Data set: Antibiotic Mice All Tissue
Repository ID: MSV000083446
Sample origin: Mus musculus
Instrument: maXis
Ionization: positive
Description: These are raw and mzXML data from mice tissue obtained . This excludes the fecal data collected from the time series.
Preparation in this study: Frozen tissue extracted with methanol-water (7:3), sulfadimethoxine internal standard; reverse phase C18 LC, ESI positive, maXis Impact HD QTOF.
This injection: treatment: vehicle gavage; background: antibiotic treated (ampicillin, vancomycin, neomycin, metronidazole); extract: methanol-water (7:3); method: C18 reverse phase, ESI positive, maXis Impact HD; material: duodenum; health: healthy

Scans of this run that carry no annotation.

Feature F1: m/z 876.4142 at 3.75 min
strong (>30%): 259.1976 146.1162
medium (5-30%): 876.4109 215.1395 244.1273 874.4594 873.4474 168.0653 129.0975 259.0974 345.1591 328.1820 203.1086 201.1240 226.1571 228.1389 260.2042 229.1565 357.2191 551.2731 159.0928 216.0977 442.2135 281.1317 470.2756 361.1478 314.1751 315.1369

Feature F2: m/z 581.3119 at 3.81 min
strong (>30%): 215.1382 272.1597 129.1030 563.2858 230.0763
medium (5-30%): 243.1321 120.0798 326.1697 397.2042 286.1718 187.1049 216.1384 244.1671 185.1267 86.0945 279.1317 203.1017 379.1967 201.1207 230.1499 357.2126 308.1618 263.0991 273.1626 225.1205 344.1780 156.0769 171.1140

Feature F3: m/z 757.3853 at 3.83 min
strong (>30%): 757.3895 129.1003
medium (5-30%): 755.4015 444.2068 372.1970 229.1542 244.1140 755.4509 231.1347 572.3068 344.1773 754.9089 749.3666 754.3989 342.1786 530.2303 500.2725 429.2318 414.2397 243.1345 213.1616 753.8900
weak (<5%): 171.1149 354.1750 316.1250 627.2758 461.2412 622.0067

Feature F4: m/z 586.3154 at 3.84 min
strong (>30%): 247.1103 129.1020 230.0776 110.0718 229.1509 185.1628 213.1245 187.1002 213.1578 215.1381 201.1202 227.0983 343.1547 136.0764 314.1671 229.1166 173.1298 300.1901
medium (5-30%): 343.1955 200.1390 245.1161 147.0745 244.1266 203.1048 86.0946 187.0680 171.1474 286.1733

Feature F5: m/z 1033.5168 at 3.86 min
strong (>30%): 435.1896 599.3409 1033.5303 600.3429 506.2267
medium (5-30%): 528.2979 436.1931 486.2530 415.2190 581.3295 397.2051 601.3503 286.1400 571.3425 619.3064 507.2344 280.1307 487.2473 884.4796 529.3142 357.2030 572.3359 510.2953 791.3812 401.2809 417.1726 468.2400
weak (<5%): 385.2115

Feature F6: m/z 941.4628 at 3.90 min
strong (>30%): 741.3467 742.3525 503.2505 941.4653
medium (5-30%): 211.1473 531.2111 298.1787 374.2072 703.3693 293.1115 574.3362 743.3647 183.1479 475.2560 575.3265 215.1393 532.2122 245.1251 213.1261 201.1242 556.3174 375.2137
weak (<5%): 743.3217 411.2618 704.3797 504.2529 368.1524 723.3500

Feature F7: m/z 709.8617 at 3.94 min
strong (>30%): 486.2578 229.1529 314.1349 332.1472 427.2212 487.2582 187.1103
medium (5-30%): 445.2273 676.3354 399.2238 561.2991 397.2150 706.3842 391.1889 707.3864 612.3021 215.1366 244.1263 201.1147 213.1580 417.2372 242.1519 185.1307 245.1265 204.0911 213.0844 623.3832 556.2862

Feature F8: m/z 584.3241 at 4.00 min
strong (>30%): 479.2541 183.1486 479.7565 211.1435
medium (5-30%): 480.2573 184.1541 308.1980 584.3240 129.1023 424.2126
weak (<5%): 227.1726 430.7310 261.1565 212.1494 136.0771 86.0973 204.1346 534.2935 201.1220 187.1084 340.2570 120.0790 185.1602 186.1225 147.1116 229.1214 215.1372 279.1297

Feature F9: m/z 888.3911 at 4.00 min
strong (>30%): 888.3947 390.2153
medium (5-30%): 288.1003 187.1073 499.2885 129.1029 391.2040 244.1254 435.1763 367.2050 400.2135 522.1964 228.1345 886.5247 226.1246 259.0836 276.1277 229.1516 885.5324 586.3019 310.1783 630.2972 886.4434 273.1543 263.1369 405.1807 216.0997 339.1942

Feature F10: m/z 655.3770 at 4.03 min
strong (>30%): 471.2543 147.0767 260.1588 212.1033 584.3364
medium (5-30%): 472.2566 454.2275 325.1872 201.1229 296.1960 130.0493 297.1947 585.3392 513.3031 385.2413 86.0948 473.2640 229.1545 261.1632 327.2008 326.1849 455.2321 627.3279
weak (<5%): 319.2080 314.2097 228.1333 453.2473 242.1495

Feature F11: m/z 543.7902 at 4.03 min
strong (>30%): 185.1655 283.1767 129.1012 529.2825 201.1228 328.1889 213.1592 215.1371
medium (5-30%): 247.1089 187.1058 229.1530 136.0751 211.1433 229.1169 156.0769 459.2240 127.0862 186.1223 244.1566 186.1662 86.0943 243.1346 173.1286 199.1083 284.1801 199.1812 530.2800 120.0814

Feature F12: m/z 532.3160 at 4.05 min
strong (>30%): 480.2775 462.2653 478.2621 126.0231 481.2821 355.2637 337.2524
medium (5-30%): 460.2498 335.2372 463.2741 208.0681 461.2502 336.2432 356.2626 338.2562 518.2292 496.2741 310.1726 351.2243 482.2853 161.1302 211.1430 353.2447 213.1233 371.2597 416.3132 476.2506 288.1250

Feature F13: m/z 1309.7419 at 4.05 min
strong (>30%): 480.2778 1031.5837 481.2780 516.2980
medium (5-30%): 462.2723 498.2930 517.2997 482.2802 1033.6049 1034.5889 1032.5931 514.2770 792.3675 796.9295 793.4904 499.2846 886.1314 671.4326 1064.1654 659.3983 243.1327 577.3281 974.0527 714.3393 1032.5048 832.3865 956.4205 512.2567

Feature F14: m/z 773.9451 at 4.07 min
strong (>30%): 480.2769
medium (5-30%): 481.2808 498.2888 462.2680 516.2981 482.2800 499.2935 463.2695
weak (<5%): 517.3010 126.0216 337.2537

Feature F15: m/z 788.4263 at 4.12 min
strong (>30%): 480.2741 126.0207 538.2802 462.2709
medium (5-30%): 517.2882 539.2877 463.2667 498.2888 540.2813 243.1498 481.2819 520.2733 419.2220 370.1921 263.1388 148.0038 330.1588 245.1165 301.1294 355.2606 175.1152 464.2582 338.2486 159.1180 215.1399 229.1569 502.2772 201.1213

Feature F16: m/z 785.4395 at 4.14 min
strong (>30%): 480.2742 538.2787 481.2795
medium (5-30%): 498.2893 462.2658 499.2843 516.2970 482.2741 463.2715 126.0193 263.1432 539.2744 337.2538 464.2779
weak (<5%): 480.2044 540.2856 518.2767 208.0611 534.3239 517.2883 325.2482 533.3291 500.2927 483.2685 521.2726 540.2495 225.1739 314.1394

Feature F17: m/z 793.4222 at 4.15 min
strong (>30%): 480.2750 462.2611
medium (5-30%): 481.2762 126.0214 337.2520 538.2741 498.2967 132.1010 271.1809 338.2613 539.2812 714.3970 229.1529 481.1895 532.7944 256.1325 463.2593 789.4479
weak (<5%): 355.2662 791.4121 791.4896 480.2109 360.1311 309.2556 227.1059 169.1328 374.3154 316.1754

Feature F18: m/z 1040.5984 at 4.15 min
strong (>30%): 480.2805 1031.5839 516.2990 481.2787 498.2800
medium (5-30%): 1033.6008 1032.5975 538.2810 499.2863 482.2778 533.3087 462.2692 539.2851 126.0251 484.2665 540.2745 1038.5951 536.3185 517.3102 483.2776 1035.6111 517.2607 1034.6113 464.2494
weak (<5%): 524.3306 699.4006 521.2901 524.2645

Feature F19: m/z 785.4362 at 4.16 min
strong (>30%): 480.2760 481.2812 498.2954
medium (5-30%): 462.2554 538.2800 516.3054 482.2822 517.2919 539.2776 463.2701 533.3066 538.2348 500.2845 355.2647 499.2911 126.0253
weak (<5%): 783.4602 263.1331 520.2757 472.2832 450.2863 302.2204 518.2973 187.1099 189.1586 297.1634 390.2345 605.3065

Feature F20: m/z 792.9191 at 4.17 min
strong (>30%): 480.2758
medium (5-30%): 481.2754 229.1559 462.2624 498.2834 126.0214 499.2887 538.2720 463.2666 337.2476 482.2552 516.3028 539.2869
weak (<5%): 556.3769 215.1214 482.2879 230.1515 517.2965 227.1081 259.0787 534.3208 464.2401 622.3627 666.2908 128.0154 279.1603 464.2636 245.1320

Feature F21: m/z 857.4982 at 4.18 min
strong (>30%): 480.2732 599.8583 600.3563
medium (5-30%): 498.2879 481.2786 600.8596 454.2649 462.2729 516.2934 355.2448 517.2944 599.3447 482.2945 499.2905 455.2634 187.0996 855.4128 337.2594 601.3546 499.2119 308.1879 228.1330 434.1666 172.0898 468.2458 338.2556 398.1605 599.6276

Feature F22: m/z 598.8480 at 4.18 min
strong (>30%): 242.1498 157.1309 185.1280
medium (5-30%): 229.1549 355.2301 327.2343 185.1629 86.0950 243.1344 342.1238 455.2098 462.2643 555.2490 159.1138 213.1606 129.1075 480.2730 388.2613 244.1418 360.1917 554.2657 483.2710 214.1604 315.1716 298.1758 243.1614 337.2516 272.1651

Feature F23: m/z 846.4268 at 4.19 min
strong (>30%): 244.1326 480.2797
medium (5-30%): 462.2706 245.1299 481.2775 330.2263 499.2955 337.2359 463.2732 187.1081 244.1053 498.2807 126.0244 355.2546 643.3862 645.3284 844.4243 586.8787 753.9317 482.2762 843.4672 441.2404 588.8384 672.0601 334.1738 623.3239 319.2450 357.2219

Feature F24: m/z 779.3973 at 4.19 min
strong (>30%): 480.2779 481.2773 482.2794
medium (5-30%): 498.2880 516.2951 463.2712 462.2647 499.2831 126.0219 464.2580 483.2797 554.2574 500.2785 478.2531 337.2521 463.2287 263.1403
weak (<5%): 265.1230 463.2048 314.1359 465.2702 515.2551 355.2700 161.1315 517.2930 201.1207 480.2013 208.0599

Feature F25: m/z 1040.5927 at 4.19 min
strong (>30%): 480.2752 1031.5925 498.2887
medium (5-30%): 516.2918 538.2811 462.2698 481.2787 1032.6064 1033.6036 517.2993 533.3208 482.2745 499.2794 526.2541 337.2623 500.2962 1034.5862 526.7897 539.2698 463.2544 786.9770 870.1014 1036.6193
weak (<5%): 532.2957 493.7670 215.1364 519.3038 540.2750

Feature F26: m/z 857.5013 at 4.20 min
strong (>30%): 480.2759 599.8547 600.3506 454.2606
medium (5-30%): 462.2614 498.2896 481.2781 126.0249 598.8497 599.8049 600.3074 601.3439 379.2336 687.3835 517.2944 499.2938 500.2935 454.1855 337.2534 600.8610 482.2775 464.2635 538.2708 463.2595 602.7611 516.2902 725.4074 244.1242

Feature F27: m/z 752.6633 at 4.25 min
strong (>30%): 480.2776 462.2657 279.1294 126.0219 337.2496 482.2785
medium (5-30%): 481.2847 469.2641 623.8425 498.2899 263.1364 463.2712 221.1264 478.2005 229.1570 86.0948 394.1820 245.1276 374.2113 201.1171 326.2439 492.3213 494.2776 468.7559 623.5912 534.2155 624.0921 418.7334

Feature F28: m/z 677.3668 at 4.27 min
strong (>30%): 451.1959
medium (5-30%): 480.2775 126.0210 199.1773 229.1169 229.1488 462.2696 452.2025 463.2643 201.1222 302.1496 171.1090 297.1307 481.2741 155.0807 337.2574 355.2656 187.1100 277.1508 143.1183 213.1619 364.1817 487.2735 371.2374 244.1633 354.1607 330.1670 136.0720

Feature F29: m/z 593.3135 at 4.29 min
strong (>30%): 129.1015 237.1310 215.1399 240.1348 166.0617 229.1487 244.1288 554.2452 204.1335 390.2094
medium (5-30%): 147.0735 209.1305 201.1262 337.2551 220.1073 136.0748 462.2694 156.0777 120.0797 243.1326 213.1585 110.0685 185.1302 245.0718 572.2560 258.1075 242.1097 223.1539

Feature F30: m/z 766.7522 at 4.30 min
strong (>30%): 594.6570 594.9889 595.3257
medium (5-30%): 480.2758 595.6550 237.1322 496.2703 656.3468 478.2564 764.4146 462.2598 763.4310 511.2996 763.9122 129.1012 460.2488 229.1521 263.1345 215.1397 498.2769 595.9881 481.2819 497.2758 538.2833 656.8475 536.2635 463.2604 350.2158
